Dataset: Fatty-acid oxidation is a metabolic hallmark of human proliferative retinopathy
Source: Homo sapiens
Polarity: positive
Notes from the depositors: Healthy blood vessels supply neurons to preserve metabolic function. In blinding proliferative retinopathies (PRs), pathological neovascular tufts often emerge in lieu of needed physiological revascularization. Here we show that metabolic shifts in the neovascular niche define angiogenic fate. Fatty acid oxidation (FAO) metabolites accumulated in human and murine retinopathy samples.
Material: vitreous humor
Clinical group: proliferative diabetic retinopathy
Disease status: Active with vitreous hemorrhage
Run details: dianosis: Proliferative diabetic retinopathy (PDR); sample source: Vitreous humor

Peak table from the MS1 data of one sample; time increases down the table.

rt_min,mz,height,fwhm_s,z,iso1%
12.93,84.960,3.7e5,66,-,-
12.93,149.023,7.0e5,16,-,-
12.96,214.084,1.4e5,9,-,-
13.00,214.095,1.4e5,90,-,-
13.07,141.959,1.3e6,13,-,-
13.07,125.986,1.3e6,3,-,-
13.07,141.000,1.1e6,3,-,-
13.07,217.107,9.1e5,16,-,-
13.07,149.023,8.0e5,31,-,-
13.08,214.085,1.4e5,9,-,-
13.10,214.084,1.6e5,8,-,-
13.11,216.085,8.4e5,25,-,-
13.12,141.959,1.3e6,5,-,-
13.14,141.000,1.1e6,7,-,-
13.20,141.959,1.4e6,5,-,-
13.22,125.986,1.2e6,7,-,-
13.25,214.085,1.3e5,9,-,-
13.32,141.959,1.4e6,7,-,-
13.32,141.000,1.2e6,8,-,-
13.32,118.065,7.4e5,127,-,-
13.33,214.084,1.4e5,7,-,-
13.35,217.107,7.8e5,17,-,-
13.36,141.000,1.1e6,5,-,-
13.37,125.986,1.2e6,7,-,-
13.38,141.959,1.4e6,3,-,-
13.41,214.085,1.4e5,16,-,-
13.44,141.000,1.1e6,4,-,-
13.46,100.076,4.4e5,29,-,-
13.46,83.060,3.1e5,170,-,-
13.48,217.107,7.2e5,4,-,-
13.48,141.000,1.1e6,3,-,-
13.55,141.000,1.1e6,5,-,-
13.55,214.085,1.3e5,12,-,-
13.57,214.084,1.3e5,7,-,-
13.57,129.102,1.1e5,8,-,-
13.59,141.959,1.5e6,5,-,-
13.59,217.107,7.9e5,27,-,-
13.63,141.959,1.6e6,8,-,-
13.63,149.023,7.3e5,12,-,-
13.64,141.000,1.2e6,5,-,-
13.72,125.986,1.2e6,14,-,-
13.72,141.000,1.1e6,4,-,-
13.74,214.084,1.4e5,13,-,-
13.82,214.084,1.3e5,10,-,-
13.82,125.986,1.2e6,4,-,-
13.82,141.000,1.1e6,9,-,-
13.82,216.085,8.6e5,57,-,-
13.90,125.986,1.2e6,5,-,-
13.93,141.959,1.6e6,13,-,-
13.93,214.085,1.1e5,10,-,-
13.95,214.084,1.4e5,6,-,-
13.96,100.076,4.4e5,23,-,-
13.96,149.023,7.3e5,18,-,-
13.97,114.091,7.7e5,89,-,-
14.01,141.000,1.1e6,5,-,-
14.01,84.960,3.4e5,25,-,-
14.07,217.107,7.7e5,14,-,-
14.08,214.085,1.3e5,10,-,-
14.09,141.000,1.1e6,6,-,-
14.10,141.959,1.7e6,12,-,-
14.12,144.982,7.1e5,127,-,-
14.13,125.986,1.2e6,12,-,-
14.16,141.000,1.1e6,8,-,-
14.16,149.023,7.4e5,15,-,-
14.16,195.102,2.1e5,260,-,-
14.17,141.959,1.7e6,11,-,-
14.21,214.085,2.1e5,4,-,-
14.21,74.097,1.2e5,2,-,-
14.22,214.085,1.4e5,12,-,-
14.30,125.986,1.3e6,6,-,-
14.30,144.982,7.5e5,7,-,-
14.30,114.091,7.3e5,7,-,-
14.30,214.085,1.4e5,14,-,-
14.31,141.000,1.1e6,8,-,-
14.31,216.085,8.4e5,8,-,-
14.31,217.107,7.4e5,11,-,-
14.32,118.065,7.3e5,25,-,-
14.38,125.986,1.2e6,23,-,-
14.44,114.091,7.9e5,59,-,-
14.45,141.959,1.8e6,15,-,-
14.45,141.000,1.1e6,14,-,-
14.50,159.969,3.8e5,122,-,-
14.54,141.959,1.7e6,3,-,-
14.54,214.084,1.3e5,14,-,-
14.58,100.076,4.4e5,51,-,-
14.62,217.107,7.3e5,17,-,-
14.64,84.960,3.8e5,57,-,-
14.67,214.084,1.6e5,9,-,-
14.71,141.000,1.1e6,7,-,-
14.75,125.986,1.2e6,12,-,-
14.78,171.149,1.6e6,55,-,-
14.79,141.000,1.2e6,4,-,-
14.79,159.969,4.0e5,17,-,-
14.82,141.000,1.1e6,10,-,-
14.89,214.084,1.3e5,13,-,-
14.95,216.085,8.8e5,34,-,-
14.95,217.107,8.3e5,21,-,-
14.95,149.023,7.3e5,43,-,-
14.96,125.986,1.2e6,5,-,-
14.98,149.023,7.3e5,15,-,-
15.03,125.986,1.2e6,2,-,-
15.03,154.990,1.7e5,172,-,-
15.05,217.107,7.2e5,6,-,-
15.05,214.085,1.5e5,18,-,-
15.10,195.102,2.0e5,18,-,-
15.11,217.107,7.8e5,4,-,-
15.12,214.085,1.4e5,9,-,-
15.13,125.986,1.2e6,4,-,-
15.17,216.085,8.8e5,8,-,-
15.17,214.084,1.3e5,14,-,-
15.18,217.107,7.8e5,8,-,-
15.19,125.986,1.3e6,13,-,-
15.22,195.102,1.9e5,5,-,-
15.26,144.982,7.9e5,59,-,-
15.28,149.023,6.9e5,5,-,-
15.32,195.102,2.0e5,6,-,-
15.32,217.107,7.7e5,4,-,-
15.32,149.023,6.9e5,5,-,-
15.32,159.969,4.0e5,35,1,3
15.33,114.091,7.7e5,18,-,-
15.37,214.085,1.2e5,15,-,-
15.42,217.107,7.1e5,3,-,-
15.42,214.085,1.3e5,6,-,-
15.46,214.084,1.4e5,12,-,-
15.47,113.964,4.2e5,183,-,-
15.48,149.023,7.6e5,13,-,-
15.52,141.000,1.1e6,18,-,-
15.67,214.085,1.3e5,7,-,-
15.67,149.023,6.7e5,5,-,-
15.67,214.084,1.5e5,17,-,-
15.69,125.986,1.2e6,14,-,-
15.78,125.986,1.2e6,3,-,-
15.78,113.964,4.0e5,15,-,-
15.80,214.084,1.3e5,11,-,-
15.81,149.023,7.0e5,6,-,-
15.85,141.000,1.1e6,4,-,-
15.88,141.000,1.1e6,2,-,-
15.89,159.969,4.0e5,33,-,-
15.92,125.986,1.2e6,8,-,-
15.98,141.000,1.1e6,6,-,-
16.00,125.986,1.2e6,4,-,-
